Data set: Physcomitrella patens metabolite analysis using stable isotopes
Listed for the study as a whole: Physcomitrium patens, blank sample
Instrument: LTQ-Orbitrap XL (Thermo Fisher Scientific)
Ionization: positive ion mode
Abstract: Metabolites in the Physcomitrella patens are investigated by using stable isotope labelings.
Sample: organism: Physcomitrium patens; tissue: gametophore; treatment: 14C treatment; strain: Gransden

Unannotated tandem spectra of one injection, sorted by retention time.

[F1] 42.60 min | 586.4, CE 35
m/e	Int.
208.3	52
221.3	126
222.2	147
223.2	95
366.3	55
377.3	68
378.3	81
379.3	89
426.4	77
427.4	136
428.5	67
432.4	53
479.4	90
480.4	72
491.6	64
492.6	557
493.4	1000
494.4	662
511.5	55
550.4	62
567.4	410
568.5	455

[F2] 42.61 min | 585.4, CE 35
m/e	Int.
221.0	125
222.2	83
223.2	60
288.3	39
359.4	34
365.3	34
377.3	59
378.3	58
379.4	53
387.3	38
400.4	40
426.3	111
427.4	121
479.4	51
491.6	100
492.6	667
493.4	1000
511.5	36
529.5	39
549.5	72
566.7	91
567.4	425

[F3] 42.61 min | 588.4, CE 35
m/e	Int.
222.2	61
223.3	74
379.4	54
428.4	55
429.3	75
475.4	105
477.4	118
478.5	79
489.4	117
490.5	82
494.4	207
495.4	813
496.4	670
503.4	105
504.5	74
513.4	171
514.5	82
531.4	67
532.5	59
552.5	58
569.5	983
570.4	1000

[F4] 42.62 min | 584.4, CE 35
m/e	Int.
209.2	39
221.1	152
222.3	63
236.3	30
249.1	42
360.3	43
375.3	40
377.2	36
378.3	52
385.4	29
386.5	48
400.4	47
404.4	33
425.5	69
426.5	119
478.4	70
491.5	462
492.5	1000
510.3	31
548.5	43
565.2	32
566.4	372

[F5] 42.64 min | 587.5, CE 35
m/e	Int.
221.2	86
222.2	158
223.2	99
379.3	77
428.3	94
429.4	68
461.4	64
475.5	78
477.4	106
489.4	108
492.6	130
493.4	429
494.4	1000
495.4	779
496.4	210
503.3	75
513.4	184
517.5	75
567.4	74
568.7	369
569.5	964
570.4	323

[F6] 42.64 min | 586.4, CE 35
m/e	Int.
221.2	64
222.1	109
223.2	68
377.4	40
379.3	82
400.1	38
401.3	37
402.4	34
426.4	60
427.4	132
428.4	96
446.3	45
479.4	36
480.4	55
491.7	58
492.5	210
493.4	709
494.5	1000
511.7	40
550.5	64
567.6	120
568.5	351

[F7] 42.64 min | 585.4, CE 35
m/e	Int.
209.2	43
221.2	90
222.1	122
223.2	45
365.3	35
376.3	34
377.3	47
378.3	53
379.4	55
387.4	35
391.3	34
400.4	41
426.4	91
427.3	74
479.4	64
491.4	87
492.4	672
493.4	1000
511.4	45
549.3	55
566.5	159
567.5	394

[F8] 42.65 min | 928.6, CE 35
m/e	Int.
337.3	57
477.3	35
489.5	24
495.7	23
517.9	23
569.4	147
587.5	1000
827.3	31
869.6	22
909.3	48
928.5	20

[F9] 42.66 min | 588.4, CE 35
m/e	Int.
223.2	84
224.2	52
428.3	62
430.5	59
461.4	64
475.5	114
477.4	94
478.5	98
489.6	151
490.5	56
493.4	70
494.5	224
495.4	707
496.4	599
503.5	81
504.4	61
513.4	158
514.5	98
517.5	59
531.5	63
569.4	1000
570.5	926

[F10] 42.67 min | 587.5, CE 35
m/e	Int.
221.1	81
222.2	125
223.3	120
307.3	82
311.3	76
361.2	74
379.4	73
427.5	115
428.4	84
475.3	103
477.3	107
489.3	175
492.4	107
493.4	517
494.4	977
495.4	879
496.4	272
513.4	105
551.5	91
568.6	372
569.5	1000
570.5	397

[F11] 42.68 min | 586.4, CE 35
m/e	Int.
207.3	43
221.1	88
222.2	162
223.3	68
378.3	77
379.4	90
380.3	51
400.6	53
401.4	48
426.3	52
427.3	103
428.3	84
432.3	43
479.4	74
480.4	59
491.6	45
492.4	332
493.4	1000
494.4	900
550.4	70
567.4	297
568.4	415

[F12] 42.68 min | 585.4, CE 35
m/e	Int.
208.2	36
220.9	115
222.2	105
223.2	35
236.3	42
377.4	45
378.3	52
379.2	48
386.4	38
400.3	42
426.3	85
427.4	86
432.5	35
478.4	41
479.4	56
491.4	103
492.4	609
493.3	1000
511.4	44
549.4	50
566.5	146
567.4	436

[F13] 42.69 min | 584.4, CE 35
m/e	Int.
207.3	40
209.1	46
221.2	105
222.2	71
275.0	36
297.3	34
360.2	28
365.3	39
376.3	32
377.3	34
378.3	44
385.3	39
400.4	35
425.4	80
426.4	104
478.3	68
491.4	350
492.4	1000
528.3	32
548.4	33
565.6	69
566.5	330

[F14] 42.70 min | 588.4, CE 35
m/e	Int.
222.2	44
223.2	54
429.5	68
461.3	50
475.4	86
476.4	55
477.4	120
478.5	74
489.5	109
490.4	61
494.5	206
495.5	555
496.4	411
503.3	109
513.4	138
514.5	97
517.5	65
531.4	62
551.4	51
552.5	48
569.4	1000
570.5	860

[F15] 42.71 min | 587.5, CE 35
m/e	Int.
221.0	51
222.2	106
223.3	80
297.2	52
377.5	56
427.4	78
429.5	54
461.4	51
475.3	65
477.5	85
489.4	89
492.4	92
493.6	458
494.5	728
495.4	680
496.5	231
503.4	83
513.3	107
529.3	67
568.4	116
569.4	1000
570.4	363

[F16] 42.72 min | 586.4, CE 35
m/e	Int.
210.2	55
221.2	138
222.2	155
223.2	78
376.3	49
377.3	58
378.4	75
379.4	94
387.3	46
426.4	103
427.4	149
428.3	93
479.4	62
480.4	63
492.6	389
493.4	1000
494.5	801
512.4	54
549.7	60
550.5	52
567.5	268
568.5	474

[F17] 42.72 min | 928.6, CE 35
m/e	Int.
517.5	21
569.4	147
587.4	1000
713.9	29
746.9	21
765.2	35
766.2	23
847.3	37
896.4	28
909.5	91
910.4	78

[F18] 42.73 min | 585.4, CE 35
m/e	Int.
208.2	35
209.2	39
210.3	49
221.2	109
222.1	100
359.3	40
376.3	36
377.4	37
378.3	81
379.3	57
386.5	41
401.4	51
426.3	92
427.3	130
478.3	36
479.4	60
491.8	219
492.6	570
493.4	1000
549.4	55
566.6	177
567.5	389

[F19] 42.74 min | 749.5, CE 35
m/e	Int.
407.0	25
415.6	21
449.4	26
481.3	26
550.6	22
569.6	31
585.6	41
587.5	1000
603.3	23
607.4	22
613.3	31
648.4	49
653.5	24
671.4	69
677.5	51
688.1	22
694.9	33
695.6	50
713.6	157
730.5	157
731.3	563

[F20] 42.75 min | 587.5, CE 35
m/e	Int.
222.2	69
223.2	68
335.4	50
375.2	57
421.5	58
427.5	68
428.5	56
477.5	129
489.5	85
492.5	106
493.4	254
494.4	483
495.5	634
496.4	173
503.4	114
513.4	140
514.4	51
517.4	83
531.4	55
568.6	210
569.5	1000
570.5	304

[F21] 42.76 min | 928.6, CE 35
m/e	Int.
293.8	33
309.4	36
335.2	25
337.4	73
435.3	21
463.6	20
495.4	21
499.6	20
569.5	152
587.4	1000
606.3	23
731.1	52
731.7	21
740.7	31
770.3	23
786.7	23
839.5	22
910.4	38
911.0	31

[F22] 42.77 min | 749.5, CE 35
m/e	Int.
561.4	23
585.4	45
587.4	1000
590.5	45
595.3	29
601.8	26
603.9	23
607.7	28
653.5	22
659.4	24
668.3	20
677.7	26
695.3	71
704.7	27
713.0	32
713.6	150
730.5	85
731.3	413

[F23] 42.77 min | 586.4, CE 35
m/e	Int.
195.1	44
209.3	56
210.2	50
221.2	79
222.2	160
223.2	81
224.1	52
366.3	50
377.5	55
378.3	83
379.3	52
401.4	48
426.4	70
427.3	101
428.4	70
479.5	53
492.6	411
493.4	834
494.3	1000
550.5	51
567.4	281
568.4	403

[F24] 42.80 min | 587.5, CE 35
m/e	Int.
221.1	48
222.3	75
223.2	53
233.2	52
311.3	53
337.2	63
463.4	69
475.3	80
477.4	111
478.4	66
489.4	139
493.4	265
494.4	445
495.4	656
496.5	161
503.5	67
513.3	164
551.5	57
567.6	92
568.7	209
569.5	1000
570.5	494

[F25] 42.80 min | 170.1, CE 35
m/e	Int.
58.1	32
59.0	38
60.1	29
84.0	21
92.0	1000
93.0	191
110.1	36
124.1	22
128.1	32
129.0	28
140.5	30
142.1	37
143.2	79
152.1	97
153.2	100
155.2	79
170.2	306

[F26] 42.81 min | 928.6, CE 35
m/e	Int.
309.1	20
337.3	31
427.9	23
447.5	21
473.9	22
477.5	28
489.5	31
517.6	27
569.5	263
587.4	1000
663.0	23
731.0	68
748.7	41
787.7	23
828.3	55
874.3	20
884.1	30
890.9	28
896.0	27
910.3	29
911.7	21

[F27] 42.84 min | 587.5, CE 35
m/e	Int.
221.1	45
222.3	63
233.2	53
337.4	62
461.4	56
475.4	84
477.4	118
478.4	53
489.4	118
492.5	45
493.4	194
494.4	345
495.4	588
496.5	159
503.3	90
513.4	141
517.3	50
531.5	56
551.6	53
568.7	172
569.4	1000
570.5	341

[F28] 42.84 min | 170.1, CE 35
m/e	Int.
59.1	24
60.0	30
92.0	1000
93.1	204
128.2	25
129.1	25
142.1	20
143.2	75
152.1	34
153.0	128
155.0	91
170.2	300

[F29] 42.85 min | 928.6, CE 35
m/e	Int.
335.3	24
337.2	40
341.2	28
495.5	40
516.6	24
569.4	218
571.5	24
586.9	121
587.5	1000
648.8	32
695.4	25
713.1	38
721.5	30
731.1	34
764.6	33
765.4	31
798.6	24
809.7	24
846.4	26
855.7	33
909.7	65
910.4	68

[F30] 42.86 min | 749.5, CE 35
m/e	Int.
377.1	29
469.3	23
523.5	26
569.5	41
585.3	34
587.5	1000
590.3	43
602.4	26
603.6	20
608.1	80
610.0	23
629.7	20
677.5	40
695.6	104
713.3	145
730.7	221
731.5	415
